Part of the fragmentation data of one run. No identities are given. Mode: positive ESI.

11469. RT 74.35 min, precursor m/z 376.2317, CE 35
358.2861 999
341.3306 778
335.0646 326
315.7758 301
359.0584 261
295.1268 249
223.0832 182
317.0222 139
331.2317 133
123.0008 125
288.3069 110
127.1030 95
230.8075 91
109.0716 75

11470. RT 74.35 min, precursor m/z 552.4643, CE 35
535.2231 999
467.2553 411
506.3320 373
288.2544 282
368.7374 265
519.9807 236
337.1016 235
492.0931 215
265.2959 193
533.8691 183
343.2860 182
248.9741 179
465.1952 176
451.1836 159

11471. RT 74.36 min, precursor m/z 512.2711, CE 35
494.1966 999
495.0843 481
312.2397 276
466.0275 214
277.0741 190
496.0434 171
219.0028 163
368.1577 161
211.9945 156
497.2948 150
405.2468 135
476.9499 129
426.2382 128
214.8379 126

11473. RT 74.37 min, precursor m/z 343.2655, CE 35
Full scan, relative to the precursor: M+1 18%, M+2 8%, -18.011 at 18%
325.2516 999
307.2813 32

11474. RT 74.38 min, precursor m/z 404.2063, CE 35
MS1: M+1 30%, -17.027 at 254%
387.1285 999
386.3703 562
354.9846 397
341.2915 300
330.1448 134
169.0088 128
387.7697 104
395.3394 95
179.0990 89
358.8575 81
344.0781 74
183.1348 73
325.1564 69
177.2261 68

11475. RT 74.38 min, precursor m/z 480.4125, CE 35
462.2361 999
463.2269 543
444.2913 353
265.2791 263
359.1909 230
422.3893 185
420.2864 175
411.2316 172
392.3308 160
438.7826 154
368.8069 135
423.3326 132
222.7639 126
431.1183 110

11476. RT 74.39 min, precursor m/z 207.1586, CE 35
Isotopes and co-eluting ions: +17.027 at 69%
151.0475 999
132.9599 452
145.0533 340
88.9247 187
189.0327 90
179.0749 28
190.9435 27
149.1368 26
198.2382 26
161.0028 25
165.1746 23
147.1008 21

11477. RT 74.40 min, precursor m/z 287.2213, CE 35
269.1274 999
255.2138 874
222.9839 326
174.8281 266
225.1094 214
272.9507 173
125.0080 140
217.2758 132
191.2381 115
241.1133 103
98.9864 90
245.9460 79
216.1445 70
274.1097 68

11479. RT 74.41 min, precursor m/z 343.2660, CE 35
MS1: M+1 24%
325.2247 999
307.2740 37

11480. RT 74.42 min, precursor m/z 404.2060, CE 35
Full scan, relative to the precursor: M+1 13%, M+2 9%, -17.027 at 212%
355.0887 999
387.2882 802
385.4241 644
337.2171 417
369.1796 256
344.9553 186
396.1554 184
304.0258 153
327.6863 146
281.1323 145
341.3185 131
185.0796 125
206.1850 109
252.9907 101

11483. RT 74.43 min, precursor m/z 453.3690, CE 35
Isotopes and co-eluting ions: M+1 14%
435.3029 999
210.2337 932
227.1446 299
436.3601 296
417.4109 291
226.1985 277
244.1140 261
395.0111 107
208.1493 107
418.4821 97
365.2858 65
393.1637 50
363.8719 44
267.0888 42

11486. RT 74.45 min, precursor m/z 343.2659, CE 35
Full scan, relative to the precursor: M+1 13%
325.2381 999
307.2742 37

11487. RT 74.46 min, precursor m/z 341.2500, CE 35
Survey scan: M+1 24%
323.2045 999
247.1519 55
305.2062 38
121.0596 34
109.0796 33
134.9736 31
149.0574 23
231.1011 23
147.0399 20

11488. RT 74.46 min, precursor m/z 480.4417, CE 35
462.3329 999
463.2958 574
444.7085 361
392.4283 310
335.3999 275
478.7887 226
434.2031 194
391.1914 143
422.4491 129
366.3623 128
253.1804 127
420.3087 123
337.3150 117
167.2064 110

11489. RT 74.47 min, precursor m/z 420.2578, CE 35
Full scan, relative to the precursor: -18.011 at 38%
384.6640 999
402.0184 868
402.7876 841
379.2740 646
195.2516 363
168.0328 347
239.1388 282
367.0181 269
371.0605 255
274.8981 237
288.1214 228
405.8416 213
403.3911 197
211.1523 194

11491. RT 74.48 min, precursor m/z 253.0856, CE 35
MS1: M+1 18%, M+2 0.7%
150.9817 999
238.1308 156
225.1976 141
129.0059 72
235.1025 56
178.9975 49
151.9946 46
239.1159 39
185.1676 38
197.1187 35
169.0324 33
166.9956 24
104.9578 21
195.1942 20

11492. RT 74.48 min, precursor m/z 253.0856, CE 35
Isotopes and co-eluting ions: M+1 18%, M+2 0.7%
150.9780 999
152.0157 392
239.1087 159
129.0348 126
237.9718 105
226.2732 100
130.0021 45
180.2129 31
186.1609 30
170.1558 22
169.0904 22
103.8684 22

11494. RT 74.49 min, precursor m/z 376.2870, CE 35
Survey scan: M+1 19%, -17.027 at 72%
359.2219 999
341.1310 493
152.1003 252
221.9126 207
113.0479 136
304.2612 133
178.9284 121
312.2663 101
259.2623 96
207.9280 96
192.8312 95
236.2910 90
241.9089 84
361.3990 78

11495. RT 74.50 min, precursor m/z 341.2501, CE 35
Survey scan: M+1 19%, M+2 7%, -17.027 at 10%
323.3282 999
305.3513 35
135.1563 35
120.9735 30
161.0406 29
231.0858 27

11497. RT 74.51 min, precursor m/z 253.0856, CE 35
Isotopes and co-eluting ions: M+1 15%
150.9740 999
238.1147 187
128.9888 93
225.1260 93
235.1586 86
197.1284 46
195.0652 34
179.1318 33
169.0616 33
207.2286 29
166.9901 24
152.0556 23
103.0672 21

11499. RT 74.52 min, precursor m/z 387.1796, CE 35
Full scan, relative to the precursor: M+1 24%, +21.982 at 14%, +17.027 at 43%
281.1467 999
119.0623 511
126.9334 470
262.9986 411
255.1491 328
265.1033 306
369.1620 302
233.0050 249
144.9774 237
135.0205 217
341.2429 146
137.1128 126
338.0641 105
133.0025 103

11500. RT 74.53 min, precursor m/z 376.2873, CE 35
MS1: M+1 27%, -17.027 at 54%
358.3412 999
359.2395 453
341.3518 245
316.0142 190
346.0749 170
265.1872 123
293.0425 104
163.1986 103
333.1137 95
295.9874 77
119.0461 77
270.9419 70
263.1060 67
227.9445 64

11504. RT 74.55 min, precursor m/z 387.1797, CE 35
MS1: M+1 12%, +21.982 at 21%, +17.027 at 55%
281.0336 999
263.0270 651
369.4019 377
126.9905 279
255.1306 277
118.8905 275
134.9902 252
265.1012 227
341.0113 152
351.3929 137
245.0482 107
323.9538 105
233.0960 101
313.0739 92

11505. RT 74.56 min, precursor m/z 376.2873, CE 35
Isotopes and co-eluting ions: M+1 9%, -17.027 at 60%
358.4107 999
359.2495 842
341.0016 517
326.2682 298
319.2983 235
345.0450 233
144.8534 185
192.9251 176
337.3858 169
234.1927 157
228.7916 151
327.2501 150
330.1252 146
276.1926 139

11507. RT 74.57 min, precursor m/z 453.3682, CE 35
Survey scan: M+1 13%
435.3649 999
210.2013 807
227.1545 314
417.3289 259
226.1334 241
244.1750 191
436.4451 169
418.3809 102
208.1861 67
393.4253 50
395.1571 42
209.0932 41
365.2432 31
180.1941 29

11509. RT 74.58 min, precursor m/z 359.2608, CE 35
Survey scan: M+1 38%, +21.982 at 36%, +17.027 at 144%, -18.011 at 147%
341.1104 999
313.0640 162
323.2041 148
251.0575 94
122.9793 74
247.2538 45
269.9009 40
271.2164 35
315.1358 34
295.0976 31
191.0816 25
255.1300 25
177.1595 23
341.7138 23

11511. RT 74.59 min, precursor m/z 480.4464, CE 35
462.3375 999
424.3365 280
463.3751 233
439.0303 191
391.2773 178
426.2901 175
444.5268 174
445.3531 170
191.1417 156
297.2037 137
365.1434 116
169.1121 113
423.4261 111
322.1162 106

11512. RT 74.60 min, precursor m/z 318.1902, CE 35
301.0016 999
283.1830 283
262.2228 219
300.3397 207
113.0168 99
269.0298 98
97.0849 82
163.1518 81
276.7597 78
111.0384 67
261.3188 65
123.0750 56
244.1201 56
141.1181 47

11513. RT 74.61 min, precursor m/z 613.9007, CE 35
595.5385 999
323.0906 486
553.0974 445
365.0883 376
594.8508 369
295.2715 357
440.8568 353
293.3552 345
381.4108 327
539.5543 323
435.3091 267
497.3817 264
325.3233 260
578.2045 255

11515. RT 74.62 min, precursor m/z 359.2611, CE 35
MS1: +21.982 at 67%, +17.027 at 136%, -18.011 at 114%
341.2492 999
251.1909 107
323.0305 64
313.1145 60
301.2287 42
239.1281 36
349.8498 33
255.0650 33
210.2689 33
295.3433 30
342.1871 30
123.0436 29
211.1083 28
265.1801 26

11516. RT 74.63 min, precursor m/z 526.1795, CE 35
508.5322 999
467.1482 544
298.1755 494
466.0167 422
509.3080 394
507.6148 392
408.2565 363
489.1851 363
407.2511 361
451.2704 310
481.2319 261
479.4150 261
315.2227 257
459.2885 240

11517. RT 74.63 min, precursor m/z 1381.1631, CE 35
1164.1550 999
1187.4873 279
1315.2354 257

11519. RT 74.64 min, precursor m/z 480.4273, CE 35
462.5219 999
444.5102 595
417.2857 471
253.1582 379
269.2157 306
419.3097 296
452.0562 293
380.3037 268
366.4142 264
434.1783 260
273.0939 250
429.2007 245
251.2470 237
334.1854 232

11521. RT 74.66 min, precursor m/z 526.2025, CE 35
507.9023 999
466.4555 636
367.2003 389
480.1325 381
465.1191 350
437.3064 348
337.1670 332
509.6620 307
299.1821 301
382.4116 295
420.2055 269
435.4064 251
467.7145 194
283.1922 192

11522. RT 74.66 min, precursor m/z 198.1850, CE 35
82.9838 999
96.9962 874
121.0309 510
107.0337 508
68.9031 477
94.9845 448
92.9891 431
81.0089 411
110.9389 367
128.1045 323
125.0614 288
100.0891 269
79.0219 200
86.0481 198

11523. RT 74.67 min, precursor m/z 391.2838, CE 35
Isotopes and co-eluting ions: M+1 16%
148.9693 999
374.2310 716
149.9992 384
280.1895 370
375.2158 276
356.9212 265
279.0345 136
343.3168 111
360.9601 99
123.0613 96
338.8935 60
261.7478 60
348.3710 52
171.2098 52

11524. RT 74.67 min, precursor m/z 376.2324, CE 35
358.2079 999
358.9851 853
341.0585 355
315.7082 227
171.1441 185
317.2751 164
110.9260 154
334.9483 150
194.8372 128
205.1859 116
348.3946 106
368.4232 105
281.2600 98
124.8377 95

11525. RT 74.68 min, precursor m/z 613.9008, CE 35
595.5781 999
355.2668 507
267.1485 355
425.3826 342
499.4402 309
408.2163 283
539.9340 265
480.8587 245
577.2405 238
381.2048 231
495.0910 190
594.8979 183
197.0842 168
505.9568 161

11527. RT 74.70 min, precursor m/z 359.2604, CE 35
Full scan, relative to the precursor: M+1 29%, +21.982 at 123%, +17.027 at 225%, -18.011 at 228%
341.1599 999
251.3173 104
298.2874 86
323.3042 77
270.2462 66
331.2219 64
265.1538 52
299.3431 52
255.1706 44
163.1672 35
332.2774 32
342.2984 30
271.2581 27
273.2842 23

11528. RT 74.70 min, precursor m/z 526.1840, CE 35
507.7932 999
509.2007 931
213.2631 744
490.2448 618
337.9343 540
438.5341 445
253.1782 435
484.5730 397
324.9266 394
477.3360 389
411.2216 388
378.3240 385
468.2189 385
285.0700 366

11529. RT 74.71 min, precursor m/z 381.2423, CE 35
363.1978 999
346.3772 362
364.2733 243
329.3472 87
328.3333 86
321.3804 64
347.3233 60
303.3562 40
223.1011 37
365.4325 37
292.9513 36
334.9665 34
123.0492 32
209.0541 31

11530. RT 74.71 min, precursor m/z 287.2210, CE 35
255.2754 999
269.2342 871
224.8730 503
241.0580 350
175.0345 311
223.0731 293
227.2089 228
186.9720 225
110.9287 185
125.0337 170
278.2663 166
209.1306 153
229.1117 152
246.0341 126

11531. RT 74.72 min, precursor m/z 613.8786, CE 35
596.2878 999
513.4710 926
525.4262 689
340.2158 620
473.4415 596
599.9003 565
287.1747 559
339.0895 557
381.3965 527
299.2603 507
409.1151 481
481.4274 460
539.3578 459
293.1599 407

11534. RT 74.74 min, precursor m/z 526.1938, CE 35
508.5471 999
468.0766 656
415.1865 569
425.4612 536
507.1999 419
467.2470 410
298.2758 371
509.3159 364
280.1708 338
266.9633 335
325.3567 328
478.7404 308
226.8290 259
196.1013 253

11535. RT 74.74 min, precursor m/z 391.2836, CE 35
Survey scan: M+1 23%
148.9209 999
150.0438 694
374.1603 519
279.9775 293
375.2238 237
343.2957 211
166.9885 210
279.2120 175
356.9309 109
261.0639 93
378.3636 89
346.2446 70
167.8771 68
334.3818 66

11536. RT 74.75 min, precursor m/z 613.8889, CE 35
553.4910 999
595.8718 915
277.0217 599
397.2739 540
596.6714 508
423.2607 501
358.2231 484
582.0076 482
495.4133 471
319.3547 421
487.1564 396
237.1029 373
295.2443 348
445.4891 328

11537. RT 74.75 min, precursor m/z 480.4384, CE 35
462.3479 999
444.7453 277
463.2367 173
421.3558 144
405.1642 121
422.2835 117
461.0548 105
392.1530 102
403.2448 94
411.0327 89
367.1872 87
291.1591 82
431.0014 81
429.2108 78

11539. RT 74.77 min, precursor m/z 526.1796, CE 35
508.3624 999
396.2961 547
298.1743 542
438.2449 491
311.3678 478
507.0145 410
467.3124 390
465.2692 365
509.5493 327
492.4051 302
284.1726 258
341.2258 217
403.9981 212
491.3376 208

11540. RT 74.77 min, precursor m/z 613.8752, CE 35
595.5513 999
596.6551 382
567.1762 344
385.2714 323
499.1901 290
539.2831 255
311.1591 229
553.2624 222
581.3776 192
281.0946 165
407.3108 162
611.2072 158
297.3083 156
399.3727 156

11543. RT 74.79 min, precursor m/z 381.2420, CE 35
363.2299 999
346.2931 477
364.3361 319
329.2567 104
328.3399 88
347.2122 63
321.3000 59
323.2070 56
311.1945 46
293.2183 38
307.1497 35
164.8501 25
236.9330 24
337.1493 23

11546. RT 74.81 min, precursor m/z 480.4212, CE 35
462.2920 999
434.1583 419
463.2426 401
420.3966 372
393.1574 299
439.0152 234
423.2953 210
222.2584 209
422.3528 207
323.3007 202
447.8308 181
312.6735 180
426.8453 149
209.0672 136

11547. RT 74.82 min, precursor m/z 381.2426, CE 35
363.2622 999
346.3549 525
364.3513 409
328.3387 130
329.3074 95
347.4009 83
321.1452 42
209.1521 31
281.2371 25
287.2864 21

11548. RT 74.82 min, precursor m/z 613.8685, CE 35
595.3193 999
353.2863 459
596.3795 331
577.5287 307
553.5216 266
556.4256 258
369.2552 242
325.2469 225
347.1537 223
554.4409 186
539.5721 180
540.3842 165
341.1806 157
355.9780 151

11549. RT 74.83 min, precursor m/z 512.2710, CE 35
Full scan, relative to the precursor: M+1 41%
494.2308 999
476.2173 292
496.2994 283
466.2633 269
503.0755 206
424.3351 205
452.4370 189
453.4217 167
383.4264 150
364.9569 141
357.6701 136
282.1988 123
350.1443 113
413.8235 113

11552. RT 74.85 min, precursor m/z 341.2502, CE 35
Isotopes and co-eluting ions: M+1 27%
323.2068 999
247.3042 60
121.0934 40
134.9560 36
305.2944 34
161.0054 32
245.1967 21

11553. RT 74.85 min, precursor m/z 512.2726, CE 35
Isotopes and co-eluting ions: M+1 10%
493.8074 999
368.1135 859
494.8534 684
223.2165 674
453.9784 622
495.5069 570
255.0971 569
465.8348 416
469.0526 353
370.2294 329
452.3284 324
476.3297 314
338.3107 314
396.0191 291

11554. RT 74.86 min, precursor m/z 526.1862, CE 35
495.2897 999
508.3390 617
392.8233 472
509.3497 470
507.4317 296
449.7723 265
323.0576 252
473.4598 240
467.4114 229
306.9379 228
480.3709 217
312.1546 207
490.9082 203
253.2487 198

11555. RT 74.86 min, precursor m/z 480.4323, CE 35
462.2605 999
434.2219 368
463.1411 345
374.2402 269
420.3891 251
431.5298 213
155.1146 181
298.9425 161
253.2096 159
254.1654 145
255.8653 133
435.1892 132
308.3460 117
423.2385 98

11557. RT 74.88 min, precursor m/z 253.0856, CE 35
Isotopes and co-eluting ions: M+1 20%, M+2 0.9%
150.9729 999
238.0881 190
225.1112 118
128.9381 107
235.0813 91
151.9885 69
166.9920 42
155.1473 32
184.9682 29
197.0555 29
210.9946 28
103.0774 26
179.1101 26
207.2428 22

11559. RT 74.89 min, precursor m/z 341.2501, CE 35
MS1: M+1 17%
323.2387 999
247.1796 63
135.0295 39
121.0567 35
305.3466 32
147.0155 24
109.0171 21

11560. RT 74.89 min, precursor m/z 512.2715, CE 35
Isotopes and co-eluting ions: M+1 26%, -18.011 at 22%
494.2873 999
476.4088 633
454.3036 360
312.1976 322
341.2692 304
495.2627 291
240.0685 271
336.8592 261
459.4451 249
356.2513 223
167.1747 219
379.4566 197
437.9073 192
474.3091 154

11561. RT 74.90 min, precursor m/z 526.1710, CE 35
508.2256 999
509.0769 671
339.0554 502
341.3076 411
295.1506 390
363.0460 321
495.8774 316
446.2714 290
489.3397 288
380.3348 275
335.3340 274
507.2855 265
353.4084 259
465.2123 248

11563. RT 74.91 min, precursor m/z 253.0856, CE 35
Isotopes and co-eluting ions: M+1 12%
150.9689 999
237.9980 173
224.9541 111
128.9451 108
235.1491 85
152.0785 70
238.9743 63
179.0749 61
196.9529 59
169.0718 27
167.0573 26
104.9498 25
210.9339 23
165.0236 22

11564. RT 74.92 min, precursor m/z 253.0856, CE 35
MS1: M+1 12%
150.9730 999
152.0266 446
238.0598 142
239.0829 122
129.0629 86
130.0284 80
198.1621 77
225.1805 76
226.1544 50
180.1315 50
175.0398 28
236.2905 27
208.0066 27
196.9981 26

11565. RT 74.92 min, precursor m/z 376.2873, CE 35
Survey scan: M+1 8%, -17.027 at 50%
359.1027 999
341.1219 722
358.2260 649
316.0604 608
211.0034 463
344.9669 373
333.2866 327
366.7893 257
313.7458 231
314.3826 220
122.9863 219
185.1640 196
299.0664 187
305.3263 184

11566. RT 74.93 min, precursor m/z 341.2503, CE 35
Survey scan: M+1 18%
323.1921 999
247.2897 55
120.9295 29
305.1303 28
160.9655 22
135.0704 22
109.0724 22

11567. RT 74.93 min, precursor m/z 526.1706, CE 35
507.3629 999
508.3024 769
282.1002 502
337.2332 485
464.4257 409
480.0114 367
326.3574 362
240.8038 341
181.2098 326
466.3198 325
465.2632 312
407.1972 288
267.2262 259
467.1979 248

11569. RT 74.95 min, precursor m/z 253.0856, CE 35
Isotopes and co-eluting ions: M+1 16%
150.9683 999
238.0455 147
197.0310 90
225.1368 82
129.0106 59
235.1085 52
185.2013 43
167.1013 36
179.2085 32
152.1104 26
251.1082 22

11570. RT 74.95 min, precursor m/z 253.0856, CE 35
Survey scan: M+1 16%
151.0327 999
151.9786 597
197.8965 127
129.0182 126
238.2155 102
225.2491 82
237.2478 76
239.0401 75
226.1574 74
130.0439 71
236.1282 50
153.1690 48
123.9867 45
168.0402 42

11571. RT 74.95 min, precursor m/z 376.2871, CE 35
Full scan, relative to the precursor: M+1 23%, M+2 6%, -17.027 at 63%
358.2301 999
359.1504 347
341.0051 318
348.1968 202
367.9678 133
292.1372 103
334.1857 98
164.9464 97
305.2138 93
234.0705 86
228.7395 74
210.0814 74
329.1661 71
295.2711 71

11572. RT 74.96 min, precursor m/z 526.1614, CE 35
507.4973 999
466.7076 913
508.5294 806
410.3250 779
407.2478 751
321.2625 519
517.3331 404
352.3600 394
276.8775 378
479.4017 367
193.1431 367
291.3314 357
490.4291 328
254.0271 302

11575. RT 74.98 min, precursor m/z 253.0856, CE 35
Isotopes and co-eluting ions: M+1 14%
150.9971 999
152.0555 617
239.1102 209
226.1321 181
129.8839 126
237.9966 104
128.9393 103
167.9996 60
225.0560 49
237.2586 47
236.1665 41
184.1152 40
212.0786 38
198.1139 36

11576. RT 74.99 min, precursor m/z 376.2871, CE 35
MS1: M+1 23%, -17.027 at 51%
358.3282 999
359.2162 641
341.2934 493
212.2320 121
269.0181 114
329.7256 113
298.8062 105
300.9624 101
222.8178 95
265.1032 85
317.2260 83
169.0148 67
273.9989 67
173.0168 64

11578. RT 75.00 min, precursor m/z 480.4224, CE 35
462.7958 999
439.4277 392
420.4384 382
423.2662 305
461.9962 285
434.3174 244
372.8268 219
444.6554 205
429.0201 205
448.1629 179
421.4006 175
275.0484 160
437.8851 154
392.4145 146

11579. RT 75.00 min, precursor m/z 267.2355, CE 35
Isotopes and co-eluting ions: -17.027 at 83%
249.1004 999
209.1832 262
123.0297 189
169.1085 165
185.2102 114
239.0925 102
109.0644 94
225.0656 94
211.1921 92
203.2366 90
121.0412 87
231.0658 86
95.0537 85
154.9193 84

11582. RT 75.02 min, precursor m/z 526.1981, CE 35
507.6581 999
327.3781 436
509.4412 369
482.1631 317
467.2418 240
349.3013 238
279.1784 225
287.2433 217
404.4099 214
364.9456 201
311.2067 192
323.3706 171
465.4293 166
489.8945 165

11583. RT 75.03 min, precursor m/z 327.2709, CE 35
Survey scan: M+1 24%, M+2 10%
311.2977 999
252.9528 277
255.1155 257
250.8607 207
297.2761 151
312.2685 84
293.1349 80
185.1147 76
267.0552 58
174.9167 55
295.3361 52
283.3068 50
229.2792 47
287.8585 46

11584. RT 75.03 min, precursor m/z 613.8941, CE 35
595.3061 999
481.3050 450
553.2828 364
596.3588 358
441.3530 353
604.6661 342
255.0586 331
504.5003 257
279.1926 250
525.5168 245
407.2347 244
281.1756 244
577.7440 226
539.6379 221

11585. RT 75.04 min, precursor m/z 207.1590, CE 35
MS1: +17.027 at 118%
151.0541 999
133.0140 539
145.0647 295
88.9887 263
189.0720 92
107.0587 34
149.1158 25
178.9454 21

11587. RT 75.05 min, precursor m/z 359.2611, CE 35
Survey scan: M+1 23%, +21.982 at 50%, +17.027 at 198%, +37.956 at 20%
341.2456 999
323.1935 122
251.2991 96
313.2292 92
253.2055 63
337.0628 43
247.2567 42
261.2205 42
301.0161 31
152.9868 29
271.2068 29
255.1411 26
324.0720 23
120.9851 23

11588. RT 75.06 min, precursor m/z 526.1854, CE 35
508.6913 999
507.3478 572
484.9221 410
351.3170 343
438.5289 317
423.3395 245
282.0391 239
490.0123 213
463.5278 212
365.3981 201
466.3514 197
323.9539 179
334.3393 176
480.4937 168

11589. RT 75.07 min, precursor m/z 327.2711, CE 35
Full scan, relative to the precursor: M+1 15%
311.1848 999
252.9201 219
255.0953 192
250.9752 136
197.2361 87
297.2161 78
180.9445 75
187.1679 61
266.8793 58
283.1423 50
175.0236 50
182.9797 44
320.1830 41
98.9873 40

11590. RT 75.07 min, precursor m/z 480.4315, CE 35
462.4774 999
463.2103 513
420.3247 323
461.8706 257
422.4445 253
471.8255 230
450.3352 225
419.2262 181
410.8814 162
444.3634 158
438.8369 137
241.2428 134
357.3559 134
307.3716 125

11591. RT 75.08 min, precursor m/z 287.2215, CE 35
255.1941 999
269.1069 624
175.0228 301
223.1580 275
125.0518 207
224.9067 165
111.0000 144
227.1728 136
259.1573 127
229.1866 121
230.2397 120
145.0450 116
241.0966 111
108.9652 100

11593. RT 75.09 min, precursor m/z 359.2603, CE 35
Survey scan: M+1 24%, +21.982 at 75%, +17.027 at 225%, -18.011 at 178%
341.1715 999
265.3134 102
255.2799 88
323.3388 64
271.1298 56
332.1617 41
247.1099 35
300.1795 33
183.1468 32
230.2043 29
304.9777 28
123.9797 22
121.9737 20

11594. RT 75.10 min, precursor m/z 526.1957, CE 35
508.4575 999
507.7054 942
467.4623 357
490.1105 315
353.2318 312
411.2672 276
311.1323 273
509.1838 248
351.2572 246
466.3700 223
171.0223 202
416.4432 194
452.1923 188
399.3599 183

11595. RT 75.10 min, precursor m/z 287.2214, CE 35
255.2411 999
269.1884 827
175.0283 424
272.9824 260
229.1240 212
217.2272 201
225.0526 196
241.1136 139
187.0447 133
231.0762 125
163.1909 124
144.9576 100
222.9171 97
164.8839 87

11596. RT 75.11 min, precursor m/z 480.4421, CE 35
462.3101 999
463.3001 445
353.3164 370
434.2289 349
419.4018 275
420.2251 250
366.1953 239
393.7077 210
379.1974 182
445.3259 171
172.2201 168
334.2571 152
335.1801 145
297.2677 129

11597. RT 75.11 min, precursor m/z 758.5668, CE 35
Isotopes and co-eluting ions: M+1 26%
623.9870 999
341.0721 921
714.9014 779
670.4099 462
355.2360 414
479.1976 406
503.0380 403
225.2584 397
429.0429 333
741.3505 329
696.5105 322
700.0008 302
327.3443 290
743.2603 267

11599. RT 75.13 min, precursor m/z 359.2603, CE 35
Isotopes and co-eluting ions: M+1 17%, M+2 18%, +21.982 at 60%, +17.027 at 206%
341.2905 999
313.2740 71
315.2167 52
196.9319 49
328.1099 43
251.3115 43
323.2789 38
342.0993 38
285.1333 31
259.2359 30
264.8688 29
316.6552 28
216.2001 24
213.1206 24

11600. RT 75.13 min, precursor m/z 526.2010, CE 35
507.5826 999
466.9324 501
484.7629 416
508.4782 285
306.9481 228
398.4302 220
281.0820 168
297.3441 163
407.9597 161
353.2346 154
410.4203 134
340.1490 124
173.1074 121
207.1590 121

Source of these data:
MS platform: LTQ-FT (Thermo Fisher Scientific)
Sample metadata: blank or medium control
Project: LC-MS analysis of parsley
Repository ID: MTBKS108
